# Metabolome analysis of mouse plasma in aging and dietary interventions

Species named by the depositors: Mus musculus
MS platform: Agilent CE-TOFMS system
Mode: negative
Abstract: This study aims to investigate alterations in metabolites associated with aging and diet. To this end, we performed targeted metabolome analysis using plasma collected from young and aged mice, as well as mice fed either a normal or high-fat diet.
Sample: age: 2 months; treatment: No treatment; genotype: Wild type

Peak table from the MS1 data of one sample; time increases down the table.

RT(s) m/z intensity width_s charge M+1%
1395 120.243 6.2e3 7 - -
1395 92.191 3.5e3 4 - -
1395 58.942 4.9e3 5 - -
1395 122.004 1.5e3 6 - -
1396 60.093 1.0e4 19 - -
1396 61.112 3.3e3 3 - -
1397 61.090 3.3e3 11 - -
1397 61.637 1.7e3 6 - -
1397 96.969 1.6e3 25 - -
1397 60.650 3.4e3 7 - -
1397 118.629 2.0e3 7 - -
1399 121.804 1.5e3 4 - -
1399 682.023 2.1e3 14 - -
1401 60.202 6.7e3 8 - -
1401 60.918 2.6e3 4 - -
1401 121.214 2.5e3 5 - -
1401 120.173 8.4e3 9 - -
1401 58.678 4.3e3 5 - -
1401 60.936 2.7e3 11 - -
1401 118.921 1.9e3 7 - -
1402 59.983 1.3e4 27 - -
1402 58.942 4.9e3 7 - -
1402 77.993 2.7e3 7 - -
1402 62.024 2.2e3 5 - -
1402 118.730 1.9e3 5 - -
1403 106.025 2.2e3 10 - -
1403 61.623 1.7e3 5 - -
1403 61.856 1.5e3 6 - -
1403 696.027 1.5e3 29 - -
1404 60.741 3.3e3 5 - -
1404 61.327 2.2e3 6 - -
1404 61.719 1.7e3 7 - -
1405 60.428 4.9e3 7 - -
1405 120.805 2.9e3 5 - -
1405 121.207 2.6e3 6 - -
1406 60.184 6.9e3 8 - -
1407 61.518 1.9e3 7 - -
1407 60.229 6.4e3 5 - -
1407 60.275 5.8e3 5 - -
1407 118.350 2.3e3 11 - -
1407 106.022 1.7e3 29 - -
1408 59.979 1.3e4 6 - -
1408 59.887 9.3e3 7 - -
1408 120.243 6.1e3 3 - -
1408 120.818 3.1e3 7 - -
1408 120.984 2.7e3 8 - -
1408 122.047 2.7e3 4 - -
1409 92.162 7.1e3 11 - -
1409 118.857 1.7e3 6 - -
1411 62.028 2.4e3 5 - -
1411 92.336 2.2e3 6 - -
1411 77.996 2.4e3 3 - -
1411 118.934 2.0e3 5 - -
1411 61.687 1.7e3 7 - -
1411 61.719 1.5e3 5 - -
1412 60.899 2.6e3 5 - -
1412 118.312 2.1e3 5 - -
1413 60.284 5.9e3 5 - -
1413 118.464 1.9e3 5 - -
1414 120.799 3.4e3 5 - -
1414 118.388 2.1e3 6 - -
1414 77.023 1.6e3 19 - -
1414 61.884 1.5e3 5 - -
1415 77.995 2.7e3 8 - -
1415 58.910 4.4e3 9 - -
1415 60.927 2.8e3 8 - -
1416 137.048 1.4e3 4 - -
1417 92.133 7.7e3 5 - -
1417 194.984 1.5e3 10 - -
1418 118.933 1.8e3 5 - -
1419 60.121 9.4e3 10 - -
1419 120.555 4.1e3 5 - -
1419 118.293 2.1e3 7 - -
1419 155.000 1.6e3 4 - -
1419 60.718 3.3e3 5 - -
1419 121.259 2.4e3 3 - -
1419 118.337 2.2e3 6 - -
1419 92.420 1.8e3 4 - -
1420 121.958 1.5e3 10 - -
1420 194.989 1.5e3 6 - -
1421 120.173 8.8e3 7 - -
1422 118.420 2.1e3 5 - -
1422 682.021 2.1e3 15 - -
1422 61.664 1.6e3 7 - -
1423 61.090 3.5e3 23 - -
1423 118.667 1.9e3 8 - -
1423 121.650 1.7e3 7 - -
1423 118.964 1.9e3 7 - -
1423 137.048 1.5e3 9 - -
1424 60.573 3.8e3 5 - -
1424 118.591 2.1e3 7 - -
1425 92.162 4.5e3 3 - -
1425 92.191 3.7e3 26 - -
1425 59.979 1.4e4 7 - -
1425 92.133 8.2e3 5 1 11
1426 119.950 7.4e3 5 - -
1426 118.800 1.7e3 7 - -
1427 59.806 1.0e4 4 - -
1427 121.143 3.0e3 6 - -
1427 61.368 2.3e3 4 - -
1427 123.989 2.0e3 4 3 31
1427 60.121 9.5e3 5 - -
1427 60.650 3.7e3 5 - -
1427 96.970 1.6e3 20 - -
1427 92.537 1.5e3 5 - -
1428 61.893 1.5e3 5 - -
1428 61.856 1.5e3 13 - -
1429 118.883 1.8e3 5 - -
1431 77.997 2.9e3 23 - -
1431 61.683 1.6e3 5 - -
1431 696.035 1.4e3 7 - -
1433 59.955 7.9e3 7 - -
1433 58.727 4.4e3 6 - -
1434 194.989 1.5e3 14 - -
1435 120.268 6.0e3 9 - -
1435 682.030 2.0e3 7 - -
1436 58.972 4.6e3 5 - -
1436 118.743 1.8e3 4 - -
1437 118.464 2.0e3 6 - -
1439 94.015 3.9e3 44 - -
1439 118.895 1.8e3 9 - -
1439 89.023 1.4e3 19 - -
1439 92.162 4.3e3 9 - -
1439 77.024 1.4e3 16 - -
1440 60.659 3.4e3 5 - -
1440 118.318 2.2e3 7 - -
1441 92.191 3.7e3 3 - -
1441 61.309 2.2e3 3 - -
1441 118.249 2.1e3 7 - -
1441 121.663 1.8e3 13 - -
1441 61.615 1.7e3 5 - -
1443 60.184 7.2e3 23 - -
1443 60.374 5.0e3 7 - -
1443 60.895 2.7e3 6 - -
1443 61.829 1.6e3 5 - -
1443 194.984 1.5e3 4 - -
1443 60.130 9.4e3 7 - -
1443 118.047 2.3e3 6 - -
1443 118.933 1.9e3 5 - -
1443 137.048 1.6e3 16 - -
1444 120.173 8.1e3 21 - -
1444 60.931 2.6e3 7 - -
1445 119.720 1.4e4 6 - -
1445 120.856 3.0e3 13 - -
1445 118.274 2.2e3 7 - -
1445 123.994 2.0e3 17 - -
1446 60.446 4.5e3 5 - -
1446 61.109 3.0e3 4 - -
1446 62.028 2.4e3 5 - -
1447 59.716 1.3e4 9 - -
1447 119.899 8.3e3 5 - -
1447 118.186 2.3e3 7 - -
1447 118.249 2.1e3 5 - -
1447 120.441 4.9e3 5 - -
1447 60.410 4.8e3 5 - -
1447 58.888 4.4e3 5 - -
1447 155.004 1.6e3 35 - -
1448 120.626 3.8e3 6 - -
1448 61.290 2.3e3 6 - -
1448 194.984 1.5e3 3 - -
1449 60.148 7.9e3 5 - -
1449 121.817 1.6e3 5 - -
1449 59.914 8.3e3 4 - -
1449 137.044 1.4e3 13 - -
1450 61.190 2.5e3 6 - -
1450 61.217 2.5e3 8 - -
1450 61.441 2.0e3 6 - -
1451 119.892 8.2e3 4 - -
1453 121.612 1.8e3 5 - -
1454 60.918 2.8e3 8 - -
1454 106.021 1.7e3 16 - -
1454 61.614 1.6e3 6 - -
1455 59.983 1.4e4 38 - -
1455 61.464 1.9e3 9 - -
1456 59.979 1.4e4 7 - -
1456 120.588 4.0e3 5 - -
1456 194.984 1.4e3 12 - -
1457 60.121 9.5e3 9 - -
1457 119.886 8.5e3 7 - -
1458 121.137 3.0e3 10 - -
1458 121.856 1.6e3 3 - -
1458 696.027 1.5e3 23 - -
1458 194.989 1.5e3 9 - -
1459 61.673 1.6e3 4 - -
1459 60.727 3.2e3 6 - -
1459 118.965 1.8e3 9 - -
1459 121.689 1.6e3 7 - -
1460 60.682 3.4e3 9 - -
1460 121.304 2.3e3 12 - -
1460 118.262 2.2e3 6 - -
1461 60.510 4.3e3 6 - -
1461 58.661 4.2e3 7 - -
1461 118.578 2.0e3 4 - -
1461 61.715 1.6e3 7 - -
1461 155.000 1.5e3 5 - -
1463 59.950 8.0e3 5 - -
1463 61.382 2.1e3 5 - -
1463 92.147 8.0e3 5 - -
1463 118.331 2.0e3 4 - -
1463 92.588 1.4e3 5 - -
